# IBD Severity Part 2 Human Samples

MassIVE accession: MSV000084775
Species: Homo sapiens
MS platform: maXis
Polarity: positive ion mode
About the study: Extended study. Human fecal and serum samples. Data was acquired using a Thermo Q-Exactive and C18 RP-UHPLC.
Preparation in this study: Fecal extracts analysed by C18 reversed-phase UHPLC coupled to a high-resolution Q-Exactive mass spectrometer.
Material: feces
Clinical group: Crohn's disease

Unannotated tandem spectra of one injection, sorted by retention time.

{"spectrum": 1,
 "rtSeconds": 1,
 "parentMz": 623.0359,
 "mass_to_charge": [331.9545, 351.9615, 393.9720, 413.9791, 415.9748, 455.9877, 457.9839, 475.9950, 477.9888, 478.9840, 540.0063, 541.0072, 558.0177, 623.0321],
 "rel": [563, 374, 1266, 911, 1036, 1207, 405, 1497, 2787, 337, 7040, 786, 2117, 9999]}

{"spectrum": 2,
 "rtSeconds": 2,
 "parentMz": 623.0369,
 "mass_to_charge": [331.9541, 351.9629, 393.9713, 413.9774, 415.9731, 455.9889, 457.9818, 475.9943, 477.9899, 540.0067, 541.0075, 558.0173, 623.0320],
 "rel": [569, 420, 1453, 832, 862, 1277, 468, 1478, 2850, 7885, 819, 2379, 9999]}

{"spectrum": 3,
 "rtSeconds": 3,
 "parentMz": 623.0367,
 "mass_to_charge": [331.9525, 351.9611, 393.9713, 413.9764, 415.9718, 455.9890, 457.9830, 475.9947, 477.9900, 540.0062, 541.0078, 558.0170, 623.0316],
 "rel": [639, 439, 1229, 861, 829, 1084, 368, 1193, 2801, 7347, 1033, 2337, 9999]}

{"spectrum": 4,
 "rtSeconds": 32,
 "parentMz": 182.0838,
 "mass_to_charge": [56.9435, 65.0398, 77.0394, 78.0421, 91.0551, 92.0594, 95.0496, 96.0545, 107.0504, 117.0582, 119.0500, 120.0547, 123.0443, 135.0676, 136.0774],
 "rel": [313, 456, 1245, 312, 9999, 553, 2490, 404, 2575, 449, 1509, 315, 860, 354, 962]}

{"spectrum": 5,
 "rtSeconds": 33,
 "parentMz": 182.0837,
 "mass_to_charge": [65.0395, 77.0396, 91.0550, 92.0578, 95.0502, 96.0538, 103.0547, 105.0452, 107.0500, 118.0662, 119.0503, 123.0444, 136.0763],
 "rel": [854, 1520, 9999, 623, 3379, 307, 314, 468, 2944, 505, 1703, 673, 1102]}

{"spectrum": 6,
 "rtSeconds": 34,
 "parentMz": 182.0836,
 "mass_to_charge": [65.0399, 77.0395, 91.0554, 92.0577, 95.0501, 105.0451, 107.0505, 118.0669, 119.0502, 120.0540, 123.0451, 136.0764],
 "rel": [817, 1278, 9999, 578, 2793, 690, 2531, 422, 1816, 327, 1330, 945]}

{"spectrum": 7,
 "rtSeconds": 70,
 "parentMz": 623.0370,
 "mass_to_charge": [331.9572, 351.9586, 353.9573, 393.9702, 413.9796, 415.9730, 455.9885, 457.9815, 475.9956, 477.9905, 540.0067, 541.0086, 558.0187, 559.0193, 623.0316],
 "rel": [562, 402, 433, 1152, 882, 896, 1181, 349, 1319, 2875, 7358, 966, 2432, 359, 9999]}

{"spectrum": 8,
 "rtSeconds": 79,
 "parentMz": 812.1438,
 "mass_to_charge": [148.0774, 160.0764, 189.0137, 191.1192, 192.1249, 421.4274, 622.0322, 644.0208, 713.9575],
 "rel": [1627, 6533, 623, 9999, 890, 518, 543, 1150, 470]}

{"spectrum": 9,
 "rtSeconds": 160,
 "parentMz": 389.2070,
 "mass_to_charge": [72.0827, 84.0452, 84.0813, 86.0988, 98.0594, 99.0444, 102.0549, 110.0715, 122.0650, 128.0825, 129.1049, 146.0936, 152.0731, 166.0608, 179.1033, 182.0914, 197.0881, 199.0485, 216.9195, 226.1284, 389.2035],
 "rel": [566, 662, 614, 702, 542, 622, 669, 957, 454, 606, 486, 2106, 478, 981, 829, 1188, 518, 454, 454, 622, 9999]}

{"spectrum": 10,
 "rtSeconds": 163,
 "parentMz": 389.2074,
 "mass_to_charge": [87.0425, 98.0622, 110.0714, 110.0972, 111.0675, 128.0786, 146.0941, 156.0753, 164.0839, 166.0591, 182.0921, 186.0914, 196.0940, 197.1023, 198.1081, 230.9320, 244.1201, 254.1133, 286.9463, 289.1564, 371.1957, 389.2041],
 "rel": [156, 136, 284, 259, 221, 182, 1409, 270, 247, 261, 259, 191, 174, 219, 381, 138, 176, 138, 150, 363, 249, 9999]}

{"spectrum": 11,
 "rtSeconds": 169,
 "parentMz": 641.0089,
 "mass_to_charge": [490.2980, 532.2210, 602.0262, 603.0161, 641.0052],
 "rel": [1904, 1809, 9999, 1872, 3999]}

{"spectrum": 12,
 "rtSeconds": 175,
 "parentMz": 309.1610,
 "mass_to_charge": [72.0824, 84.0801, 104.1086, 120.0818, 121.0663, 129.0267, 146.0359, 151.0402, 153.0572, 173.0536, 181.0505, 188.0483, 225.0758, 226.0817, 228.0987, 231.0713, 233.0071, 260.0728, 275.0560, 275.0916, 276.1011, 280.1208],
 "rel": [552, 839, 745, 732, 525, 3300, 832, 2088, 572, 3366, 3166, 652, 8837, 1583, 559, 1144, 685, 1304, 619, 9999, 1810, 858]}

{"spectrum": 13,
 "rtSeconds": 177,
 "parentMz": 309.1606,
 "mass_to_charge": [86.0968, 112.0798, 129.0277, 151.0379, 169.0510, 170.1246, 173.0534, 181.0496, 198.0612, 203.0913, 218.0854, 225.0766, 231.0660, 236.0961, 242.0548, 260.0686, 272.1106, 275.0931, 276.0978, 280.1205, 291.0720, 309.1561],
 "rel": [832, 825, 3405, 1900, 672, 664, 3137, 4052, 687, 1038, 786, 7509, 2458, 878, 923, 1435, 664, 9999, 2084, 2846, 695, 786]}

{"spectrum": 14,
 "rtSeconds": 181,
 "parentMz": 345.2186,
 "mass_to_charge": [72.0818, 86.0966, 89.0600, 110.0231, 127.0883, 129.1026, 141.1039, 142.0906, 155.1199, 156.1069, 169.0978, 170.0627, 200.1461, 265.1587, 330.1385],
 "rel": [6728, 9730, 4663, 2780, 9999, 2600, 8432, 4438, 3408, 5068, 9325, 2734, 2600, 2780, 3991]}

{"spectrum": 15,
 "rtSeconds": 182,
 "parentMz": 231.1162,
 "mass_to_charge": [91.0567, 106.0672, 115.0553, 117.0580, 118.0649, 128.0500, 129.0703, 130.0671, 131.0725, 142.0653, 143.0731, 144.0813, 145.0811, 146.0611, 154.0669, 156.0819, 157.0890, 158.0970, 159.0992, 167.0727, 168.0818, 169.0825],
 "rel": [594, 493, 828, 427, 508, 406, 798, 4223, 1027, 503, 9999, 1647, 437, 848, 1483, 1824, 1062, 6088, 1478, 2164, 3881, 818]}

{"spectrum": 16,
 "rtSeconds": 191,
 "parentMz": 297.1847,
 "mass_to_charge": [58.9608, 80.0510, 83.0494, 91.0568, 94.0662, 101.0613, 120.0821, 123.0552, 150.0937, 162.0921, 176.9407, 180.1028, 181.1079, 195.1107],
 "rel": [561, 2693, 534, 486, 500, 1369, 753, 466, 1398, 541, 651, 9999, 2062, 459]}

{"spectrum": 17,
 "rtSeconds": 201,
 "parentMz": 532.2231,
 "mass_to_charge": [143.0368, 231.0662, 265.0881, 266.0875, 275.0916, 293.0830, 297.1122, 325.1067, 342.1099, 473.1451, 474.1488, 475.1503, 532.2296],
 "rel": [653, 355, 964, 415, 1537, 594, 545, 497, 605, 9999, 2624, 646, 357]}

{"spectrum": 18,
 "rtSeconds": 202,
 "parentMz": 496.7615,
 "mass_to_charge": [86.0971, 150.0587, 166.0880, 199.1797, 488.2488],
 "rel": [8535, 2385, 3305, 9999, 3890]}

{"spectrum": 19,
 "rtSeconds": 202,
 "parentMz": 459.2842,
 "mass_to_charge": [70.0676, 84.0807, 86.0971, 87.0443, 89.0612, 90.0691, 131.0696, 133.0872, 136.0802, 155.1089, 178.1193, 215.1412, 218.0480, 218.1273, 389.1679, 449.2418],
 "rel": [431, 591, 1141, 1210, 9999, 563, 410, 4458, 640, 507, 438, 521, 584, 556, 487, 445]}

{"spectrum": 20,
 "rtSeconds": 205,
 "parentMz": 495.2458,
 "mass_to_charge": [319.2009, 326.1085, 437.2391, 495.2425],
 "rel": [473, 466, 3025, 9999]}

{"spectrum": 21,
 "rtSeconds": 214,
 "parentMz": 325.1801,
 "mass_to_charge": [83.0856, 107.0503, 108.0437, 117.0565, 120.0814, 124.0756, 126.0944, 136.0772, 137.0780, 147.0612, 160.9217, 162.9209, 164.0712, 165.0742, 182.0829, 239.0591, 239.0957, 257.1071],
 "rel": [965, 454, 332, 454, 449, 669, 659, 8910, 950, 327, 337, 306, 9999, 1317, 2149, 317, 837, 1373]}

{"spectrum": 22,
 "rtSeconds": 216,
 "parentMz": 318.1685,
 "mass_to_charge": [207.0543, 221.0506, 228.0798, 283.1500],
 "rel": [9999, 7143, 9643, 7021]}

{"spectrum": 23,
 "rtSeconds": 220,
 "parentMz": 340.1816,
 "mass_to_charge": [86.0973, 128.0704, 164.0728, 170.0905, 180.1043, 196.0971, 214.1022, 220.9077, 241.0872, 243.1160, 287.1181, 293.1442, 340.1776],
 "rel": [3672, 2489, 3332, 3037, 2868, 6498, 2785, 2954, 3586, 2447, 2617, 4050, 9999]}

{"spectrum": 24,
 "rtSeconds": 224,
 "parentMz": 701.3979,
 "mass_to_charge": [532.4113, 602.0382, 622.0203, 644.0111, 701.3912],
 "rel": [236, 294, 368, 1819, 9999]}

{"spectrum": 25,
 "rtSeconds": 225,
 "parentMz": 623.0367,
 "mass_to_charge": [289.9448, 329.9573, 331.9510, 351.9609, 353.9590, 373.9658, 393.9709, 413.9765, 415.9759, 455.9881, 475.9926, 477.9904, 540.0067, 541.0093, 558.0165, 559.0184, 623.0328],
 "rel": [456, 341, 766, 465, 411, 346, 1274, 909, 994, 1246, 1488, 2390, 8237, 961, 3077, 342, 9999]}

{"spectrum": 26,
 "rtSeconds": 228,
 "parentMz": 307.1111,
 "mass_to_charge": [119.0821, 130.0657, 138.0907, 166.0848, 167.0690, 180.1042, 206.0486, 260.9780, 261.1030, 262.1051, 307.1096],
 "rel": [404, 565, 1310, 697, 432, 1017, 460, 404, 9999, 2954, 1575]}

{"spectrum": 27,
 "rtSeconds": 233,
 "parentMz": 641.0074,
 "mass_to_charge": [165.0582, 180.1073, 198.1362, 447.2033, 503.6647, 516.1765, 526.1036, 602.0244, 623.2765, 638.2531, 641.0083],
 "rel": [1531, 1654, 1531, 1654, 1482, 1605, 1555, 9999, 1975, 3012, 2741]}

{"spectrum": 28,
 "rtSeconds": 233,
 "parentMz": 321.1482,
 "mass_to_charge": [84.0808, 121.0899, 138.0937, 162.0572, 180.1027, 181.1052, 200.0977, 201.1056, 212.1120, 213.0663, 214.1231, 215.0821, 228.0880, 229.1353, 230.1194, 242.1095, 243.1148, 244.1169, 257.1288, 258.1159, 285.1239, 286.1271],
 "rel": [954, 1158, 1047, 797, 9999, 667, 676, 676, 908, 899, 788, 2012, 1677, 732, 1112, 1556, 1121, 797, 2169, 2751, 2400, 704]}

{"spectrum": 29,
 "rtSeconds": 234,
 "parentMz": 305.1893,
 "mass_to_charge": [83.0851, 84.9606, 106.0650, 110.0965, 120.0817, 121.0885, 126.0926, 134.0967, 136.1118, 138.0921, 162.0927, 180.1030, 181.1069, 182.9244],
 "rel": [651, 425, 319, 447, 1128, 3078, 319, 544, 482, 3008, 885, 9999, 1225, 314]}

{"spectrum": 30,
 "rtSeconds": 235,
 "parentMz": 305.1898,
 "mass_to_charge": [58.9597, 79.0566, 83.0848, 84.9577, 110.0986, 120.0820, 121.0888, 126.0904, 134.0993, 135.1047, 136.1167, 138.0914, 162.0929, 167.0959, 180.1016, 181.1090, 223.0895, 263.9057],
 "rel": [381, 381, 1124, 513, 691, 1815, 2190, 1049, 680, 530, 542, 2651, 847, 398, 9999, 1095, 415, 375]}

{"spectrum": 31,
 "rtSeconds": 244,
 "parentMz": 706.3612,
 "mass_to_charge": [120.0827, 213.1402, 248.1393, 266.1506, 312.1859, 352.1642, 378.1835, 379.1866, 395.2118, 396.1905, 397.1955, 423.2024, 506.2433, 524.2487, 525.2506, 644.0084, 662.3272, 672.3284, 688.3454, 689.3500, 690.3487, 706.3577],
 "rel": [882, 1327, 1290, 1460, 912, 1319, 3425, 1631, 882, 2320, 1283, 3313, 1601, 3335, 1675, 1712, 1512, 771, 9999, 3772, 801, 9457]}

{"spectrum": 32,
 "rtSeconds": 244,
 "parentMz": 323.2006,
 "mass_to_charge": [67.0582, 95.0858, 107.0863, 108.0820, 120.0799, 124.0791, 134.0973, 137.0984, 138.0913, 166.0892, 168.1034, 169.1073, 180.1044, 204.9144, 227.1595, 245.1675],
 "rel": [622, 649, 586, 9999, 1560, 793, 649, 649, 2154, 1686, 2272, 1046, 4472, 541, 604, 658]}

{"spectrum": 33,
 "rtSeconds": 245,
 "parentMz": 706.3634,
 "mass_to_charge": [180.1013, 248.1422, 266.1502, 324.1721, 352.1661, 378.1821, 379.1838, 395.2108, 396.1941, 397.1980, 423.2048, 506.2382, 524.2493, 525.2512, 644.0091, 645.0047, 662.3350, 670.3373, 688.3453, 689.3443, 690.3584, 706.3571],
 "rel": [782, 1855, 1139, 746, 1104, 2425, 923, 822, 3171, 1498, 3354, 1744, 2754, 1261, 1654, 776, 756, 998, 6127, 1805, 857, 9999]}

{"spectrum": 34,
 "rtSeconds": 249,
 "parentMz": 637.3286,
 "mass_to_charge": [343.1673, 344.1735, 345.1772, 346.1815, 468.2528, 469.2575, 470.2627, 510.2253, 511.2215, 512.2391, 513.2451, 635.3029, 637.3212],
 "rel": [4060, 9999, 2148, 405, 333, 2311, 742, 725, 308, 1759, 388, 378, 4865]}

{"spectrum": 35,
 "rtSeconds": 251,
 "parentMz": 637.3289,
 "mass_to_charge": [343.1660, 344.1740, 345.1785, 346.1790, 469.2588, 470.2613, 510.2222, 512.2393, 513.2426, 637.3235],
 "rel": [3520, 9999, 2308, 396, 2005, 669, 360, 1748, 508, 4724]}

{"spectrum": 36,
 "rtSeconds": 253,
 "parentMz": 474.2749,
 "mass_to_charge": [128.0698, 136.0893, 137.0917, 168.1014, 170.0937, 180.1025, 182.0936, 183.0987, 194.0792, 199.1821, 269.1237, 272.1379, 295.1488, 311.1884, 341.1193, 346.1790, 370.8436, 458.2282, 474.2694],
 "rel": [877, 922, 552, 1111, 537, 2124, 9999, 1179, 567, 786, 476, 741, 446, 657, 453, 786, 544, 514, 665]}

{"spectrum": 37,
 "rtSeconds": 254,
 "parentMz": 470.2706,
 "mass_to_charge": [86.0970, 110.0720, 126.0922, 156.0778, 166.0874, 167.0914, 178.0863, 180.1031, 181.1087, 182.0928, 202.0862, 285.1620, 286.1725, 299.2354, 315.1805, 344.1715, 345.1804, 346.1150, 346.1830, 347.1854, 468.3047, 470.2651],
 "rel": [747, 948, 943, 1186, 1510, 355, 366, 1096, 493, 2536, 307, 799, 498, 302, 355, 1377, 9999, 366, 2113, 334, 360, 3147]}

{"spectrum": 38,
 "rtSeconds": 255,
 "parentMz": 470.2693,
 "mass_to_charge": [110.0709, 126.0904, 134.1001, 152.0722, 156.0755, 166.0882, 180.1022, 181.1077, 272.1600, 285.1632, 286.1703, 301.1540, 343.1664, 344.1756, 345.1809, 346.1835, 347.1905, 447.0955, 470.2632],
 "rel": [1076, 712, 311, 493, 477, 1764, 1286, 307, 409, 850, 323, 485, 708, 2856, 9999, 3437, 311, 619, 2314]}

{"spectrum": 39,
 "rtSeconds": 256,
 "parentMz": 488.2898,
 "mass_to_charge": [110.0720, 120.0819, 160.0873, 168.1028, 178.0986, 180.1023, 184.1084, 196.1087, 197.1142, 345.1463, 488.2903],
 "rel": [435, 307, 301, 595, 2376, 663, 670, 9999, 1658, 667, 1036]}

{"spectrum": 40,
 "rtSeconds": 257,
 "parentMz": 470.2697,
 "mass_to_charge": [83.0859, 126.0926, 166.0873, 180.1035, 272.1541, 285.1608, 301.1579, 344.1758, 345.1815, 346.1856, 470.2666],
 "rel": [515, 652, 1182, 658, 312, 574, 330, 1123, 9999, 2148, 3283]}

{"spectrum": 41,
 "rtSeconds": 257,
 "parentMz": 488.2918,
 "mass_to_charge": [110.0731, 168.1027, 178.0987, 179.1046, 180.1047, 184.1078, 196.1096, 197.1117, 198.1104, 474.3522, 488.2868],
 "rel": [624, 365, 2754, 370, 744, 676, 9999, 1006, 382, 351, 1764]}

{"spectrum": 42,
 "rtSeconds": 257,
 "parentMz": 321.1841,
 "mass_to_charge": [83.0861, 91.0547, 106.0669, 107.0738, 108.0814, 109.0867, 119.0693, 126.0923, 134.1018, 136.0768, 137.0803, 148.0737, 150.0920, 151.0971, 166.0912, 168.1036, 175.1174, 178.0881, 180.0993, 196.0972, 233.1606, 234.1673],
 "rel": [2517, 605, 678, 944, 9999, 871, 517, 1638, 831, 7963, 589, 613, 8315, 1404, 702, 3059, 549, 3220, 557, 1888, 597, 621]}

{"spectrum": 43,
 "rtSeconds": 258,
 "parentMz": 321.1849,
 "mass_to_charge": [79.0556, 83.0863, 84.9600, 95.0838, 96.0827, 107.0738, 108.0818, 109.0866, 126.0922, 127.0961, 134.0939, 136.0773, 150.0926, 151.0940, 160.0771, 168.1044, 169.1078, 178.0869, 196.1023, 220.1321, 234.1673, 261.1579],
 "rel": [456, 2602, 424, 341, 424, 356, 9999, 341, 1126, 372, 686, 5268, 6230, 995, 356, 1932, 571, 602, 707, 335, 398, 351]}

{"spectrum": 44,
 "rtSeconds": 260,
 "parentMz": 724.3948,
 "mass_to_charge": [180.1030, 473.2277, 474.2330, 475.2237, 543.1469, 599.3116, 600.3068, 622.0427, 644.0132, 650.1619, 668.0024, 722.3784, 724.3926],
 "rel": [919, 911, 1622, 590, 512, 5517, 1614, 746, 503, 529, 694, 945, 9999]}

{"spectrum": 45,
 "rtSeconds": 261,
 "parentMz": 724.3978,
 "mass_to_charge": [131.0858, 180.1033, 293.1909, 307.1280, 342.2466, 345.1921, 473.2155, 474.2274, 475.2328, 541.2211, 548.1290, 559.2239, 598.2972, 599.3082, 600.3151, 601.3161, 722.3871, 724.3925],
 "rel": [312, 325, 308, 338, 247, 351, 420, 1118, 303, 269, 286, 260, 555, 3291, 2505, 702, 303, 9999]}

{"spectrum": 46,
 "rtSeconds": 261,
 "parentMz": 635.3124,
 "mass_to_charge": [180.1015, 343.1281, 508.2164, 510.2249, 511.2262, 512.2256, 635.3057],
 "rel": [340, 1582, 319, 9999, 2729, 804, 3825]}

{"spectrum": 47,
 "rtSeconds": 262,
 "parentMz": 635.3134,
 "mass_to_charge": [343.1301, 344.1349, 510.2239, 511.2268, 512.2339, 635.3089],
 "rel": [1680, 334, 9999, 3383, 551, 2949]}

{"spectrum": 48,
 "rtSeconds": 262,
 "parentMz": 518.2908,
 "mass_to_charge": [83.0858, 122.0992, 126.0918, 148.0751, 166.0863, 180.1051, 196.0949, 210.1136, 257.1302, 302.1608, 303.1723, 315.1715, 357.1830, 375.1928, 376.1986, 398.3465, 399.3475, 482.2606, 500.2752, 501.2799, 502.2830, 518.2913],
 "rel": [513, 392, 448, 480, 2103, 2136, 406, 611, 532, 490, 1516, 457, 2328, 6196, 1857, 1726, 807, 410, 9999, 2290, 615, 1054]}

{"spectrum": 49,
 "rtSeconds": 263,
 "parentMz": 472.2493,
 "mass_to_charge": [108.0472, 108.0793, 124.0775, 126.0931, 153.0682, 168.0653, 180.1018, 181.1059, 303.1679, 305.1348, 345.1458, 345.1799, 346.1906, 347.1620, 386.4032, 432.8408, 434.0662],
 "rel": [324, 415, 1308, 336, 336, 1832, 9999, 1725, 2026, 336, 712, 654, 472, 1503, 324, 359, 330]}

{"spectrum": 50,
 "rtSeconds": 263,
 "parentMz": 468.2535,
 "mass_to_charge": [110.0718, 111.0774, 120.0787, 124.0405, 145.1018, 152.0719, 156.0780, 168.0667, 180.1029, 181.1011, 194.1055, 213.1306, 235.0845, 251.1812, 293.1847, 325.1499, 343.1748, 344.1684, 345.1450, 347.1598, 375.1674, 468.2554],
 "rel": [567, 513, 831, 528, 552, 536, 1787, 1095, 9999, 909, 994, 645, 513, 521, 660, 614, 847, 878, 1988, 1911, 528, 979]}

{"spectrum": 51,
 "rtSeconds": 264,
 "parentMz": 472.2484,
 "mass_to_charge": [166.0504, 168.0641, 168.0974, 179.0560, 180.1031, 181.1077, 303.1681, 304.1699, 317.1518, 322.1685, 343.1816, 345.1461, 346.1450, 347.1708],
 "rel": [397, 518, 601, 319, 9999, 2198, 1543, 815, 319, 319, 402, 4848, 953, 573]}

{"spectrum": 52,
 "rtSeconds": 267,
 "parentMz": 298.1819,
 "mass_to_charge": [83.0862, 108.0820, 110.0605, 124.0774, 126.0914, 127.0963, 152.0728, 160.0761, 166.0867, 170.0838, 178.0856, 180.1026, 211.1252, 212.1288, 213.1404, 267.1540, 270.1390, 271.1441, 272.1512, 273.1588, 285.1607, 286.1620],
 "rel": [6899, 1442, 1207, 2978, 9999, 1112, 2790, 1885, 7123, 980, 1828, 2800, 1423, 2356, 1329, 1479, 1517, 1027, 3950, 1037, 6127, 1649]}

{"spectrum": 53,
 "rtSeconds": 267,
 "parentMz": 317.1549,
 "mass_to_charge": [83.0862, 84.0909, 124.0805, 125.0858, 126.0927, 134.0957, 206.0491, 209.0724, 218.0502, 224.0592, 225.0652, 230.0812, 232.0627, 236.0623, 242.0702, 246.1024, 250.0826, 254.0702, 255.1114, 272.0818, 289.1581, 310.1510],
 "rel": [8744, 809, 930, 2983, 9999, 2065, 3623, 881, 2585, 5590, 833, 821, 797, 2910, 2922, 1328, 1678, 3574, 821, 1920, 1027, 1051]}

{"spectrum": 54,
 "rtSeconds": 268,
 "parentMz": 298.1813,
 "mass_to_charge": [83.0863, 108.0820, 124.0785, 126.0919, 127.0979, 132.0831, 152.0701, 158.9265, 163.0684, 166.0877, 178.0876, 180.1037, 204.9387, 212.1349, 213.1394, 213.1635, 214.9207, 225.1482, 226.1487, 272.1512, 285.1612, 286.1634],
 "rel": [8725, 768, 3540, 9999, 1346, 1047, 2452, 1067, 757, 5571, 2134, 3479, 757, 828, 987, 927, 1087, 1366, 877, 2612, 5922, 1346]}

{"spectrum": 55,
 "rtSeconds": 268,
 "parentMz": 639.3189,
 "mass_to_charge": [180.1039, 343.1633, 345.1562, 387.1245, 389.1511, 390.1468, 468.2289, 470.2571, 512.2136, 514.2273, 515.2404, 516.2429, 536.2068, 555.2423, 556.2607, 581.2365, 595.3364, 602.0217, 617.3287, 619.3037, 637.3207, 639.3120],
 "rel": [1297, 938, 1391, 618, 1752, 1055, 665, 1634, 1618, 9999, 1947, 610, 829, 969, 579, 665, 1282, 1501, 938, 673, 673, 3112]}

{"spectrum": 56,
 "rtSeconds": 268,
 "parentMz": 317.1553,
 "mass_to_charge": [83.0867, 126.0924, 170.9290, 206.0494, 218.0503, 224.0556, 236.0601, 242.0732, 255.1141, 268.0985, 272.0811],
 "rel": [6835, 9999, 1883, 3357, 2367, 1449, 5122, 1449, 2488, 1739, 2827]}

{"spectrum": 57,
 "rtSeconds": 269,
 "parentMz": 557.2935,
 "mass_to_charge": [180.1001, 305.1790, 326.1580, 326.6586, 395.1626, 435.0980, 466.9363, 467.2373, 503.2682, 511.2267, 519.2263, 525.2463, 537.2355, 538.2338, 554.2990, 555.2477, 555.3103, 557.2873],
 "rel": [1571, 524, 4087, 1081, 781, 489, 515, 515, 549, 592, 2541, 2842, 7167, 867, 618, 9999, 901, 2644]}

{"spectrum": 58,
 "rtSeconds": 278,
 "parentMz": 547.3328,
 "mass_to_charge": [90.9768, 123.0645, 126.0935, 225.1446, 255.1461, 271.1503, 272.1534, 273.1526, 282.1313, 283.1493, 297.1613, 298.1689, 299.1711, 300.1755, 377.9546, 379.1993, 421.2322, 422.2450, 423.2471, 424.2561, 425.2603, 547.3285],
 "rel": [324, 357, 385, 501, 380, 987, 3513, 612, 376, 352, 4775, 9999, 2457, 519, 343, 496, 695, 7201, 4377, 992, 394, 5732]}

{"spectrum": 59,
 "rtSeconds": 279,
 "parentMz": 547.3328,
 "mass_to_charge": [126.0924, 180.1037, 239.1520, 271.1467, 272.1531, 273.1562, 297.1607, 298.1692, 299.1754, 300.1710, 421.2335, 422.2439, 423.2482, 424.2556, 545.3097, 547.3305],
 "rel": [613, 612, 338, 691, 2956, 565, 2915, 9999, 1410, 329, 454, 5615, 2164, 620, 494, 2863]}

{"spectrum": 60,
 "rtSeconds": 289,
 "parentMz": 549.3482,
 "mass_to_charge": [180.1045, 299.1759, 300.1841, 301.1878, 424.2598, 425.2682, 426.2726, 549.3434],
 "rel": [306, 4794, 9999, 2778, 1611, 2049, 978, 2780]}

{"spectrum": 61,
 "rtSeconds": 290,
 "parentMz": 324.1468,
 "mass_to_charge": [126.0921, 134.0959, 162.0973, 180.1031, 181.1073, 192.9219, 208.0386, 210.0561, 220.0262, 221.1075, 222.0439, 238.0384, 240.0550, 244.0481, 252.9491, 256.0527, 258.0646, 301.1475, 316.1664],
 "rel": [756, 1007, 568, 9999, 561, 410, 662, 597, 935, 410, 1094, 554, 1474, 482, 612, 849, 3064, 431, 496]}

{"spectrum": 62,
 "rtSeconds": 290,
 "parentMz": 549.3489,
 "mass_to_charge": [299.1759, 300.1837, 301.1889, 424.2615, 425.2660, 426.2711, 549.3430],
 "rel": [4697, 9999, 1680, 1236, 1985, 814, 2320]}

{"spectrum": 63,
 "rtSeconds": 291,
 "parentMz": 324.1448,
 "mass_to_charge": [126.0933, 138.0916, 180.1031, 181.1104, 220.0279, 222.0472, 223.0420, 238.0381, 240.0585, 245.1498, 256.0481, 258.0660, 258.1206, 259.0672, 315.1277],
 "rel": [1206, 711, 9999, 495, 1054, 903, 487, 703, 1390, 503, 958, 3115, 543, 671, 479]}
